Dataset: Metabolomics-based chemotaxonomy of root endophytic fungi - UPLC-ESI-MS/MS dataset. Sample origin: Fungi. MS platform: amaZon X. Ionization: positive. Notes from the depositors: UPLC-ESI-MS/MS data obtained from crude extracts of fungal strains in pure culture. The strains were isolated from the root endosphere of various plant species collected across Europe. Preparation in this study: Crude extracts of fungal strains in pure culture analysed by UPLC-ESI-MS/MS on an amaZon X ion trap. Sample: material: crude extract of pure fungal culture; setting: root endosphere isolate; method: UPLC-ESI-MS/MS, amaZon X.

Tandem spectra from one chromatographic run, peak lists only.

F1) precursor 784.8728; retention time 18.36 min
746.8030 100
738.9019 88
729.6552 87
760.7300 84
507.6783 80
763.3655 79
736.7236 74
438.7407 74
600.9609 74
768.0546 73
730.8970 73
573.4289 70
724.4277 69
757.0763 69
771.3362 68
711.8395 64
599.3675 63
721.4766 62
725.6774 61
441.0558 58
516.6783 58
338.9279 56
684.5546 54
686.4465 52
686.0880 50
511.1780 48
645.1782 48
427.3271 47

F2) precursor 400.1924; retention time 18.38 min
147.0638 100
164.0990 33
300.0353 29
376.7814 26
311.0276 19
383.1830 17
378.9016 15
318.0381 15
346.2845 14
345.8078 13
354.1210 12
256.2789 12
382.4010 11
353.1522 11
148.1595 10
121.0160 10
398.2450 10
385.1967 10
397.0252 10
378.1096 10
294.8969 10
397.3094 9
387.9042 9
318.8035 9
379.8442 9
279.9906 9
392.4457 9
382.2156 8

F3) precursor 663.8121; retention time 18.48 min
607.2817 100
551.2141 69
552.1993 45
608.2780 35
496.1567 19
495.2218 19
549.2654 16
336.1534 11
553.2606 9
662.1608 6
639.9489 6
642.5986 6
618.4498 6
647.2971 6
543.3569 5
543.9216 5
645.5864 5
425.8569 5
497.1216 5
565.6781 5
622.7816 4
599.8347 4
609.2722 4
562.6473 4
488.8903 4
623.4490 4
574.6499 4
616.6718 4

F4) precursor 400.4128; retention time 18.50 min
147.0116 100
300.0363 39
299.8102 21
377.1127 18
379.4513 17
338.1189 16
256.1895 16
115.0796 14
368.2092 13
380.4603 13
316.2440 13
139.1780 13
392.7415 13
396.9859 11
398.1986 11
394.3740 10
357.9499 10
300.9481 9
392.0385 9
310.0245 9
303.2092 9
157.1156 9
318.2095 8
319.8674 8
354.1767 8
316.0531 8
128.9593 8
396.0269 8

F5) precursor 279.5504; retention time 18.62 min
180.0013 100
208.0490 31
261.1682 30
205.1468 17
138.0851 14
145.0967 13
164.1156 12
275.9404 11
262.8654 11
215.9906 10
150.0228 10
209.0813 10
276.8144 10
121.0997 10
181.1152 10
201.1035 9
245.1785 9
253.7516 9
151.9904 9
195.1468 8
176.9281 8
251.0232 7
277.0188 7
191.0565 7
182.0318 7
167.8656 7
249.0247 7
232.8344 7

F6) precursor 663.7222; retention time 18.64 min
607.2769 100
551.2205 86
608.2701 37
552.2501 33
495.2354 30
496.2122 15
549.1703 13
647.2502 13
336.1792 12
553.2759 12
617.4788 12
648.3527 11
597.8644 7
609.3478 7
449.2162 7
606.8944 7
494.8687 5
551.5837 5
550.3057 5
599.9192 5
641.9142 5
565.0284 5
552.4665 5
497.1982 5
636.1512 5
661.6516 5
621.8373 4
630.7421 4

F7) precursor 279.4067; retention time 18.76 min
180.0433 100
208.0707 31
149.0154 23
182.0582 22
182.9906 22
152.9840 21
166.9719 20
261.0723 20
131.0361 16
275.8713 16
249.8345 16
262.0819 15
112.9599 15
181.0822 13
276.8487 12
244.0531 12
252.8656 11
149.9743 11
276.0904 11
219.1101 11
256.7125 11
142.0219 11
223.1779 10
277.2244 10
263.2746 10
204.7563 10
234.1188 10
135.1214 9

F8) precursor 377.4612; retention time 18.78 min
251.1480 100
278.9119 43
269.0295 24
157.0607 22
252.1418 22
293.1017 22
256.9698 20
171.0355 20
250.2832 18
307.1497 17
197.0176 13
332.8433 13
240.7994 13
361.1540 12
320.8270 11
357.8991 11
159.0968 10
304.8258 9
194.9635 8
252.9359 8
211.1456 8
318.8058 8
296.0774 7
332.0064 7
183.1140 7
173.1396 6
172.1456 6
367.0109 6

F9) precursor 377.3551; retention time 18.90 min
251.1240 100
278.9136 31
252.1224 20
249.0961 16
159.0152 14
268.9576 14
320.8055 13
197.0219 13
253.1559 12
169.0072 10
171.1085 10
294.0396 9
209.0500 8
250.0965 7
339.8667 7
332.7757 7
185.1348 7
199.1142 6
361.3261 6
276.0231 6
276.8383 6
374.9304 6
270.8354 6
336.0177 6
322.1568 6
359.2226 5
236.0456 5
157.0562 5

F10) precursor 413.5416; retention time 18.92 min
301.0433 100
368.8937 87
336.1274 58
370.3594 46
397.0788 46
365.9471 40
391.2325 34
385.0188 31
372.2046 30
369.9479 30
405.4037 29
411.9326 27
351.9442 26
393.9423 25
394.9787 25
370.7686 25
395.3799 25
371.7253 23
171.0162 23
366.8676 23
369.2118 22
390.8513 22
273.8031 21
392.0141 21
367.0689 20
372.7466 20
403.1473 19
389.9991 18

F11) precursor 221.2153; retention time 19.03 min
121.9837 100
107.1398 41
202.8968 31
179.0452 28
128.9906 27
196.9378 26
110.9439 26
193.1498 25
175.9276 23
201.9373 22
111.1513 22
172.9044 17
203.0955 15
196.0895 12
199.7727 12
135.0267 11
173.0573 10
148.9906 10
195.8644 9
192.9583 9
193.8331 8
132.8647 7
139.1495 7
138.9262 4

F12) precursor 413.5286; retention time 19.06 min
231.2097 100
385.3962 93
312.2097 81
203.1467 70
270.0787 63
396.2413 59
394.1772 58
395.1122 56
396.4440 55
254.1781 54
300.9782 48
133.0844 46
224.1152 43
373.7414 36
351.8032 33
350.7720 31
146.8364 31
370.0952 28
314.9278 26
256.0536 25
121.1157 24
368.9904 22
309.2409 20
161.2090 19
367.3649 18
394.9035 15
372.9573 15
188.2097 13

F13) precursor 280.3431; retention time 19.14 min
180.0254 100
149.9972 14
243.1468 10
263.2082 9
245.1526 8
247.2407 7
182.0039 6
135.0217 5
166.9921 5
252.7406 5
129.0991 5
175.9538 5
262.1492 5
149.0548 5
180.9414 4
225.0531 4
221.0755 4
187.1156 4
218.2765 4
208.0292 4
248.1468 4
108.0219 4
162.8660 4
153.0158 3
178.9907 3
246.2093 3
123.0845 3
252.0560 3

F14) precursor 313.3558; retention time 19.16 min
109.0276 100
266.0223 80
283.7659 67
251.0219 63
137.1313 61
123.1187 56
239.1301 54
111.0218 50
277.1675 48
155.0842 42
276.2095 41
171.0842 39
216.1155 38
240.0845 36
187.0607 36
257.2362 36
227.2403 35
189.1471 31
102.9280 30
145.1123 30
129.0486 25
254.0609 24
229.0532 24
105.0532 20
133.1148 19
253.0529 18
120.9891 18
284.1238 18

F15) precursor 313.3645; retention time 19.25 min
310.7722 100
220.1288 77
296.2380 53
255.7718 48
159.1469 47
284.0544 42
121.0831 33
268.9592 29
196.0534 27
126.9594 24
110.0846 24
256.8660 23
283.8118 22
293.8968 22
239.2089 18
110.9899 14
190.0847 13
295.0839 13
212.9590 13
109.0965 12
268.1461 9
289.9309 9
221.0535 9
228.1767 8
173.1461 8
266.0212 7
311.1368 6
295.3355 4

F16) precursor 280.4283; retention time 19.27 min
179.9922 100
263.1596 22
219.9732 17
181.0183 12
261.0855 12
245.1475 10
137.9661 9
148.9650 8
166.9454 7
147.9393 7
183.1357 7
189.9594 6
148.1175 6
243.0812 6
150.1570 6
190.9569 6
252.1157 5
182.1507 5
152.8304 5
145.1467 5
244.1789 4
173.1469 4
151.1272 4
208.0215 4
208.9852 4
273.7720 4
185.0842 4
165.1977 4

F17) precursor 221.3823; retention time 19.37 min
202.8416 100
203.9590 68
191.1469 63
111.0991 63
161.0529 58
122.1153 54
178.0530 51
200.1780 51
173.0842 28
191.8644 14
153.0213 10
163.0797 10

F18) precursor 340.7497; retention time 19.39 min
322.0402 100
314.0860 73
331.1279 68
319.8044 46
337.7404 39
310.8969 37
310.1154 34
293.7726 34
313.3033 33
324.2720 31
109.1462 26
131.1444 25
317.2406 23
301.9905 23
295.7716 21
282.1469 21
327.9604 21
300.8342 16
319.0217 14
205.1165 13
223.9896 12
311.7719 11
271.9896 11
227.0834 11
295.3344 9
265.0533 6
275.8930 6
265.2434 5
